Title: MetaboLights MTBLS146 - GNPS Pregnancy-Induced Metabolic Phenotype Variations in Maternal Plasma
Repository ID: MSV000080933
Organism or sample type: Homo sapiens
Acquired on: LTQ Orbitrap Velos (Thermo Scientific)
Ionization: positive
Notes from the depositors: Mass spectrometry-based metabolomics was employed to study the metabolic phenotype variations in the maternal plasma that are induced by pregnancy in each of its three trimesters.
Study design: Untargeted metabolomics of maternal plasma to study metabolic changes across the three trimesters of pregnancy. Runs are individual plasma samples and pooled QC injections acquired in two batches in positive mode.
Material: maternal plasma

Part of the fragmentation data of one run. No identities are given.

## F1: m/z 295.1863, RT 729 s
95.119: 3.6, 165.127: 2.5
183.053: 68.5, 218.858: 4.5
232.884: 100.0, 233.991: 6.4
237.269: 6.1, 238.224: 4.7
241.189: 2.4, 249.230: 2.4
251.117: 19.0, 252.176: 5.0
259.088: 3.1, 263.242: 18.8
265.297: 7.3, 266.164: 3.4
267.327: 6.4, 277.208: 43.9
278.214: 2.7, 279.295: 3.6
280.231: 4.3, 286.810: 2.4

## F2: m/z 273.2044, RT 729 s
111.100: 4.3, 115.117: 1.0
143.105: 76.0, 161.099: 100.0
199.191: 1.0, 201.129: 1.0
214.243: 2.0, 215.188: 2.1
217.237: 1.4, 227.195: 3.2
228.235: 5.2, 229.263: 3.6
230.213: 4.3, 241.191: 20.0
242.147: 1.5, 255.210: 2.9
256.320: 1.1, 264.730: 1.0

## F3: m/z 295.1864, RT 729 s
183.074: 59.8, 193.156: 3.1
225.229: 4.0, 232.887: 100.0
233.830: 8.1, 235.218: 3.3
236.299: 2.7, 238.226: 5.8
245.210: 4.7, 249.300: 3.7
250.236: 6.3, 251.159: 8.1
252.205: 3.7, 253.168: 3.8
263.205: 25.0, 265.180: 12.5
267.244: 4.2, 276.276: 2.9
277.284: 42.8, 278.252: 2.7
279.178: 3.4, 286.055: 2.7

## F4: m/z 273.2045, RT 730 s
111.137: 3.9, 129.170: 7.0
137.168: 1.0, 143.055: 70.6
161.084: 100.0, 199.116: 1.1
203.227: 1.2, 214.274: 1.8
215.174: 3.0, 216.266: 2.2
217.161: 1.0, 227.226: 2.8
228.187: 5.5, 229.251: 4.4
230.195: 5.0, 231.227: 1.5
241.164: 13.5, 243.188: 1.7
255.272: 2.4

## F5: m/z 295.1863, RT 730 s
172.171: 1.1, 183.116: 40.4
197.212: 3.6, 217.242: 1.1
219.063: 3.3, 227.164: 1.2
231.265: 1.3, 232.916: 100.0
234.051: 10.5, 237.201: 5.1
238.273: 4.6, 245.307: 3.6
251.020: 9.6, 252.124: 6.6
253.317: 3.8, 259.284: 2.8
263.320: 13.3, 264.273: 7.0
265.178: 12.7, 266.204: 2.9
267.274: 4.8, 277.300: 23.6

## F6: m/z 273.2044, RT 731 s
111.119: 3.5, 129.107: 5.5
143.054: 70.9, 161.052: 100.0
201.127: 1.0, 213.169: 1.2
214.170: 1.4, 215.260: 2.7
216.154: 1.2, 217.106: 3.2
227.243: 2.4, 228.158: 2.9
229.071: 3.1, 230.123: 3.7
231.235: 1.5, 241.175: 16.4
242.250: 2.0, 243.252: 2.3
244.193: 1.8, 245.132: 1.5
255.291: 3.8, 259.014: 1.5

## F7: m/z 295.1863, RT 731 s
183.045: 74.6, 219.061: 3.4
225.088: 4.9, 232.908: 100.0
233.990: 6.3, 235.204: 4.3
237.179: 4.4, 238.240: 4.4
249.297: 5.8, 250.197: 5.1
251.202: 10.4, 252.270: 7.0
259.198: 3.6, 262.281: 8.1
263.310: 21.8, 265.207: 10.9
266.265: 3.1, 267.234: 8.3
277.244: 27.5, 279.340: 3.2
280.236: 4.9, 286.839: 6.4

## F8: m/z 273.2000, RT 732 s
111.058: 3.1, 129.075: 5.7
143.097: 74.1, 161.066: 100.0
199.135: 1.2, 201.137: 1.3
203.176: 1.2, 213.194: 1.5
216.138: 1.5, 217.241: 2.8
227.271: 3.9, 228.286: 4.7
229.292: 3.6, 230.257: 2.7
231.275: 1.4, 241.165: 14.3
242.255: 1.4, 245.136: 1.6
245.857: 1.0, 255.219: 4.1
258.260: 1.8, 259.259: 1.5

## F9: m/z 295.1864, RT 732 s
183.099: 51.1, 203.145: 2.9
213.220: 2.2, 219.092: 2.5
223.031: 3.4, 232.930: 100.0
233.905: 5.5, 235.009: 2.2
237.288: 4.8, 250.301: 3.5
251.164: 4.4, 252.251: 4.4
253.283: 4.8, 262.298: 1.9
263.308: 16.0, 265.220: 6.9
267.303: 4.1, 277.251: 29.8
278.200: 4.3, 279.271: 2.0
280.307: 5.2, 286.846: 2.4

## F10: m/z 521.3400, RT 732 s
185.176: 5.7, 258.251: 2.7
443.385: 2.0, 503.494: 100.0
504.411: 1.3

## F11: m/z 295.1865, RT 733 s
183.045: 38.2, 218.931: 4.4
223.093: 4.2, 225.176: 2.7
232.882: 100.0, 233.930: 6.9
235.275: 2.4, 238.226: 4.3
239.262: 3.3, 249.312: 2.6
251.251: 6.2, 252.290: 6.5
253.246: 2.8, 264.333: 6.9
265.119: 7.1, 266.292: 3.2
267.211: 6.8, 277.212: 30.7
278.309: 2.3, 279.210: 2.8
280.093: 2.7, 281.276: 2.1

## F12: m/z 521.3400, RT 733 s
185.165: 3.5, 258.254: 1.2
502.659: 100.0, 503.490: 49.6

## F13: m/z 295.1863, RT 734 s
183.069: 37.9, 203.198: 3.3
218.958: 3.2, 223.189: 3.4
225.248: 3.2, 232.921: 100.0
233.929: 5.7, 235.199: 3.7
238.280: 3.8, 249.262: 3.4
251.107: 10.3, 252.273: 5.2
259.172: 4.5, 262.279: 4.3
263.244: 13.9, 265.148: 12.0
266.306: 4.6, 267.211: 11.9
268.312: 3.2, 277.277: 27.2
278.278: 3.4, 286.722: 5.1

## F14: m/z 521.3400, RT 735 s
185.111: 2.3, 502.663: 100.0
503.417: 24.1

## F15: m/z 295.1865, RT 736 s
183.052: 26.1, 218.812: 3.5
232.894: 100.0, 233.927: 9.9
237.257: 2.5, 238.292: 6.2
239.261: 2.7, 249.277: 3.6
250.171: 2.6, 251.001: 8.8
252.070: 2.3, 253.261: 4.5
259.254: 3.5, 262.328: 2.9
263.281: 17.2, 264.064: 4.3
265.144: 7.1, 266.229: 2.2
267.217: 8.0, 277.253: 21.7
278.296: 3.6, 279.277: 2.5

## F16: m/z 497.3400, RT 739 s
185.144: 4.9, 478.682: 100.0
479.435: 32.0

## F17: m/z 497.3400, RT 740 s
185.138: 3.9, 478.665: 100.0
479.451: 44.0

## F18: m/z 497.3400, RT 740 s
184.065: 28.6, 185.047: 2.5
478.533: 100.0, 479.333: 28.8

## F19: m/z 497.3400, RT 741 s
184.063: 25.7, 185.037: 2.1
478.553: 100.0, 479.350: 25.1

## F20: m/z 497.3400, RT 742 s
166.127: 1.2, 185.071: 12.9
258.194: 3.6, 419.358: 1.9
479.370: 100.0, 480.075: 6.2

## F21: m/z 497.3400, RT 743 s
184.033: 53.7, 185.050: 5.9
478.375: 100.0, 479.333: 74.8
480.009: 2.1

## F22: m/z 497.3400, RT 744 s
184.065: 28.0, 185.052: 2.5
478.583: 100.0, 479.332: 25.3
480.002: 1.4

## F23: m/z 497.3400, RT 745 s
184.071: 24.3, 185.056: 2.2
478.554: 100.0, 479.339: 24.5
479.962: 1.1

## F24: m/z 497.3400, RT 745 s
184.085: 25.1, 185.057: 2.3
478.536: 100.0, 479.362: 30.9

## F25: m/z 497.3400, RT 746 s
184.070: 90.2, 185.083: 7.7
258.189: 2.2, 479.394: 100.0

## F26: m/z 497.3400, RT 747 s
184.098: 46.6, 185.068: 4.0
478.396: 100.0, 479.336: 58.6
480.043: 1.7

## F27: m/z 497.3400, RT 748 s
184.113: 51.3, 185.133: 7.5
258.198: 1.0, 478.455: 100.0
479.408: 83.5, 480.030: 3.3

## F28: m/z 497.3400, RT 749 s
184.122: 32.0, 185.078: 2.6
478.653: 100.0, 479.375: 22.4
480.003: 1.5

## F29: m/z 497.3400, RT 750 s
184.073: 55.4, 185.063: 7.9
258.126: 1.2, 478.382: 100.0
479.373: 86.1, 480.074: 1.7

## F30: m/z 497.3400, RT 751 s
184.077: 52.8, 185.069: 7.3
478.388: 100.0, 479.378: 83.9
480.057: 2.9
